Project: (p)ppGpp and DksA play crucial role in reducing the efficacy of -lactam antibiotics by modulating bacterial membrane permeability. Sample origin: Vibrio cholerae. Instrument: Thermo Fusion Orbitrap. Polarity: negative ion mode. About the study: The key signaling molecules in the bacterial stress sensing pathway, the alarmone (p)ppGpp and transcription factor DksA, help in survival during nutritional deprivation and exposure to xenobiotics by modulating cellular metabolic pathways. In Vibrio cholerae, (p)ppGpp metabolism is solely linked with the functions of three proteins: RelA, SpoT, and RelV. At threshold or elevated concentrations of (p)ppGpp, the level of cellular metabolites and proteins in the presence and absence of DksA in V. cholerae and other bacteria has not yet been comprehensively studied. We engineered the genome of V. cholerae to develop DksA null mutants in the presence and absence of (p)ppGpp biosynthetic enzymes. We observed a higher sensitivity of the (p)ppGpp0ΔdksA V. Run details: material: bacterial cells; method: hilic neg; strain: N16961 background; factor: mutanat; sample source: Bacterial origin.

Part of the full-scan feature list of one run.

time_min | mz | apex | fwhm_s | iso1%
4.92 | 788.9719 | 1.0e4 | 21 | -
4.92 | 750.9968 | 1.0e4 | 18 | -
4.92 | 537.9556 | 8.3e3 | 21 | -
4.92 | 752.9947 | 8.2e3 | 19 | -
4.92 | 513.9112 | 8.0e3 | 18 | -
4.92 | 701.1093 | 7.6e3 | 16 | -
4.92 | 539.1514 | 7.3e3 | 21 | -
4.92 | 679.0802 | 7.2e3 | 16 | -
4.92 | 438.0669 | 6.9e3 | 7 | -
4.92 | 515.9085 | 6.7e3 | 23 | -
4.92 | 430.9530 | 6.1e3 | 19 | -
4.92 | 697.0676 | 5.8e3 | 19 | -
4.92 | 974.8108 | 5.0e3 | 18 | -
4.95 | 345.0802 | 5.4e4 | 23 | 9
4.95 | 274.0934 | 4.6e4 | 12 | -
4.95 | 167.8366 | 4.2e4 | 12 | -
4.95 | 187.0724 | 3.3e4 | 7 | -
4.95 | 162.8421 | 3.3e4 | 12 | -
4.95 | 169.8334 | 3.2e4 | 11 | -
4.95 | 319.0584 | 3.1e4 | 12 | -
4.95 | 281.0363 | 2.9e4 | 20 | -
4.95 | 412.0911 | 2.9e4 | 16 | -
4.95 | 328.0900 | 2.3e4 | 23 | -
4.95 | 152.9862 | 2.2e4 | 11 | -
4.95 | 539.8592 | 2.1e4 | 25 | -
4.95 | 305.0475 | 2.0e4 | 21 | -
4.95 | 414.0881 | 1.9e4 | 11 | -
4.95 | 543.8534 | 1.7e4 | 25 | -
4.95 | 691.7185 | 1.5e4 | 25 | -
4.95 | 282.1415 | 1.3e4 | 16 | -
4.95 | 581.8093 | 1.3e4 | 25 | -
4.95 | 673.7476 | 1.2e4 | 21 | -
4.95 | 376.0199 | 1.2e4 | 21 | -
4.95 | 166.8356 | 1.1e4 | 14 | -
4.95 | 675.7449 | 1.1e4 | 21 | -
4.95 | 749.6772 | 1.1e4 | 21 | -
4.95 | 217.0370 | 1.0e4 | 27 | -
4.95 | 601.8123 | 1.0e4 | 19 | -
4.95 | 321.0555 | 9.8e3 | 14 | -
4.95 | 282.0250 | 9.6e3 | 21 | -
4.95 | 599.8149 | 9.1e3 | 23 | -
4.95 | 822.9514 | 8.7e3 | 19 | -
4.95 | 350.0509 | 7.2e3 | 11 | -
4.95 | 154.0369 | 7.1e3 | 149 | -
4.95 | 491.9027 | 6.4e3 | 21 | -
4.95 | 471.9181 | 5.7e3 | 19 | -
4.95 | 163.8394 | 5.7e3 | 34 | -
4.95 | 841.5814 | 5.5e3 | 23 | -
4.98 | 613.7919 | 9.0e3 | 23 | -
4.98 | 529.9241 | 6.7e3 | 19 | -
5.01 | 261.8926 | 8.9e3 | 46 | -
5.01 | 95.0249 | 6.9e3 | 188 | -
5.01 | 158.1266 | 5.6e3 | 62 | -
5.04 | 145.0141 | 4.5e4 | 12 | -
5.04 | 602.0679 | 2.8e4 | 9 | -
5.04 | 676.0004 | 1.7e4 | 9 | -
5.04 | 677.9972 | 1.2e4 | 9 | -
5.04 | 604.0650 | 1.1e4 | 11 | -
5.04 | 156.0665 | 8.0e3 | 12 | -
5.04 | 749.9326 | 6.3e3 | 7 | -
5.07 | 528.1351 | 3.8e4 | 11 | -
5.07 | 201.1245 | 1.7e4 | 7 | -
5.07 | 274.1412 | 9.2e3 | 12 | -
5.07 | 566.0908 | 9.0e3 | 9 | -
5.07 | 441.7514 | 6.9e3 | 7 | -
5.07 | 136.8629 | 6.6e3 | 66 | -
5.07 | 136.8929 | 6.1e3 | 41 | -
5.10 | 329.0048 | 4.6e4 | 7 | -
5.10 | 303.0020 | 4.5e4 | 11 | -
5.10 | 676.9151 | 3.4e4 | 9 | -
5.10 | 376.9346 | 2.7e4 | 11 | -
5.10 | 152.9957 | 2.5e4 | 9 | -
5.10 | 678.9123 | 2.5e4 | 9 | -
5.10 | 344.9686 | 2.4e4 | 7 | -
5.10 | 327.0464 | 2.2e4 | 9 | -
5.10 | 416.9530 | 1.9e4 | 11 | -
5.10 | 752.8449 | 1.8e4 | 7 | -
5.10 | 426.9817 | 1.5e4 | 9 | -
5.10 | 345.9948 | 1.4e4 | 11 | -
5.10 | 304.9991 | 1.3e4 | 9 | -
5.10 | 396.9030 | 1.2e4 | 12 | -
5.10 | 750.8477 | 1.2e4 | 7 | -
5.10 | 524.7997 | 1.2e4 | 9 | -
5.10 | 402.9375 | 1.1e4 | 7 | -
5.10 | 313.0308 | 1.0e4 | 7 | -
5.10 | 171.0063 | 1.0e4 | 7 | -
5.10 | 692.6336 | 1.0e4 | 9 | -
5.10 | 490.8855 | 9.5e3 | 7 | -
5.10 | 662.9384 | 8.6e3 | 7 | -
5.10 | 154.8686 | 8.0e3 | 39 | -
5.10 | 454.8616 | 7.6e3 | 7 | -
5.10 | 546.7657 | 7.0e3 | 9 | -
5.10 | 157.8625 | 6.7e3 | 23 | -
5.10 | 108.0214 | 6.0e3 | 11 | -
5.10 | 156.8657 | 5.2e3 | 9 | -
5.10 | 121.0391 | 5.1e3 | 9 | -
5.13 | 468.8383 | 5.0e4 | 12 | -
5.13 | 466.8410 | 4.4e4 | 12 | -
5.13 | 155.8655 | 3.6e4 | 30 | -
5.13 | 542.7709 | 2.9e4 | 12 | -
5.13 | 173.0091 | 2.3e4 | 34 | -
5.13 | 470.8355 | 2.2e4 | 11 | -
5.13 | 540.7737 | 2.1e4 | 12 | -
5.13 | 452.8644 | 1.9e4 | 12 | -
5.13 | 544.7682 | 1.8e4 | 11 | -
5.13 | 378.9317 | 1.8e4 | 9 | -
5.13 | 450.8672 | 1.7e4 | 11 | -
5.13 | 660.9414 | 1.6e4 | 7 | -
5.13 | 526.7970 | 1.6e4 | 11 | -
5.13 | 618.7008 | 1.3e4 | 11 | -
5.13 | 826.7772 | 1.1e4 | 7 | -
5.13 | 492.8827 | 1.1e4 | 9 | -
5.13 | 734.8739 | 1.0e4 | 7 | -
5.13 | 602.7271 | 9.3e3 | 9 | -
5.13 | 244.9952 | 8.5e3 | 9 | -
5.13 | 614.7064 | 7.7e3 | 9 | -
5.13 | 173.0818 | 5.1e3 | 27 | -
5.16 | 153.8685 | 4.9e4 | 36 | -
5.16 | 616.7036 | 1.8e4 | 12 | -
5.16 | 213.0170 | 1.2e4 | 13 | -
5.16 | 243.0278 | 1.1e4 | 20 | -
5.16 | 676.6598 | 1.1e4 | 9 | -
5.16 | 231.0277 | 1.1e4 | 9 | -
5.16 | 600.7297 | 1.0e4 | 11 | -
5.16 | 528.7943 | 9.6e3 | 9 | -
5.16 | 674.6622 | 7.9e3 | 9 | -
5.16 | 208.9347 | 7.9e3 | 32 | -
5.16 | 694.6310 | 6.0e3 | 7 | -
5.19 | 101.0606 | 4.6e4 | 20 | -
5.19 | 259.8164 | 1.5e4 | 12 | -
5.19 | 164.8393 | 1.2e4 | 18 | -
5.19 | 410.6242 | 7.6e3 | 27 | -
5.19 | 218.9598 | 5.8e3 | 46 | -
5.19 | 380.8894 | 5.7e3 | 55 | -
5.22 | 316.7230 | 2.4e4 | 30 | -
5.22 | 215.0674 | 1.9e4 | 9 | -
5.22 | 160.8436 | 9.4e3 | 41 | -
5.22 | 558.4894 | 9.3e3 | 16 | -
5.22 | 300.7491 | 8.1e3 | 46 | -
5.22 | 262.7590 | 7.6e3 | 28 | -
5.22 | 298.1774 | 7.6e3 | 23 | -
5.22 | 166.8331 | 7.3e3 | 53 | -
5.22 | 704.3577 | 6.5e3 | 23 | -
5.22 | 147.0297 | 6.2e3 | 11 | -
5.22 | 263.8897 | 5.9e3 | 44 | -
5.22 | 219.8455 | 5.6e3 | 11 | -
5.22 | 213.8798 | 5.4e3 | 9 | -
5.22 | 172.9579 | 5.1e3 | 27 | -
5.22 | 194.9059 | 5.0e3 | 20 | -
5.22 | 173.0041 | 4.9e3 | 25 | -
5.25 | 135.9208 | 2.8e4 | 30 | -
5.25 | 119.9468 | 2.8e4 | 23 | -
5.25 | 227.1402 | 2.6e4 | 9 | -
5.25 | 258.1461 | 2.0e4 | 14 | -
5.25 | 480.5622 | 1.3e4 | 20 | -
5.25 | 232.0052 | 1.3e4 | 13 | -
5.25 | 311.0999 | 1.2e4 | 14 | -
5.25 | 688.3835 | 1.1e4 | 14 | -
5.25 | 223.9735 | 9.9e3 | 11 | -
5.25 | 540.5181 | 9.5e3 | 16 | -
5.25 | 146.9658 | 9.1e3 | 16 | -
5.25 | 554.4951 | 8.1e3 | 13 | -
5.25 | 614.4513 | 7.8e3 | 16 | -
5.25 | 464.5940 | 7.0e3 | 14 | -
5.25 | 404.6325 | 6.7e3 | 30 | -
5.25 | 706.3548 | 6.7e3 | 23 | -
5.25 | 386.6665 | 6.3e3 | 16 | -
5.25 | 168.8575 | 6.2e3 | 43 | -
5.25 | 179.8418 | 5.6e3 | 36 | -
5.25 | 560.4869 | 5.5e3 | 13 | -
5.25 | 462.5967 | 5.3e3 | 21 | -
5.25 | 990.1059 | 5.1e3 | 9 | -
5.25 | 85.0041 | 5.1e3 | 34 | -
5.25 | 177.8447 | 4.8e3 | 43 | -
5.28 | 332.6970 | 4.6e4 | 30 | -
5.28 | 221.9764 | 3.1e4 | 14 | -
5.28 | 344.1829 | 1.8e4 | 9 | -
5.28 | 406.6296 | 1.8e4 | 20 | -
5.28 | 314.7260 | 1.6e4 | 30 | -
5.28 | 206.0024 | 1.6e4 | 13 | -
5.28 | 106.0409 | 1.4e4 | 107 | -
5.28 | 556.4923 | 1.2e4 | 14 | -
5.28 | 121.9439 | 1.2e4 | 18 | -
5.28 | 464.5878 | 1.1e4 | 13 | -
5.28 | 388.6640 | 1.0e4 | 29 | -
5.28 | 233.0214 | 8.6e3 | 9 | -
5.28 | 390.6552 | 8.3e3 | 18 | -
5.28 | 630.4249 | 8.1e3 | 14 | -
5.28 | 244.7876 | 6.8e3 | 36 | -
5.28 | 486.5539 | 5.8e3 | 14 | -
5.28 | 266.7961 | 5.5e3 | 29 | -
5.28 | 375.2755 | 5.5e3 | 46 | -
5.28 | 478.5650 | 5.2e3 | 18 | -
5.28 | 274.8667 | 5.0e3 | 20 | -
5.28 | 598.4784 | 5.0e3 | 7 | -
5.28 | 618.4451 | 5.0e3 | 13 | -
5.28 | 298.7519 | 4.9e3 | 11 | -
5.31 | 247.0405 | 2.4e4 | 16 | -
5.31 | 246.0209 | 1.6e4 | 14 | -
5.31 | 209.0667 | 1.6e4 | 18 | -
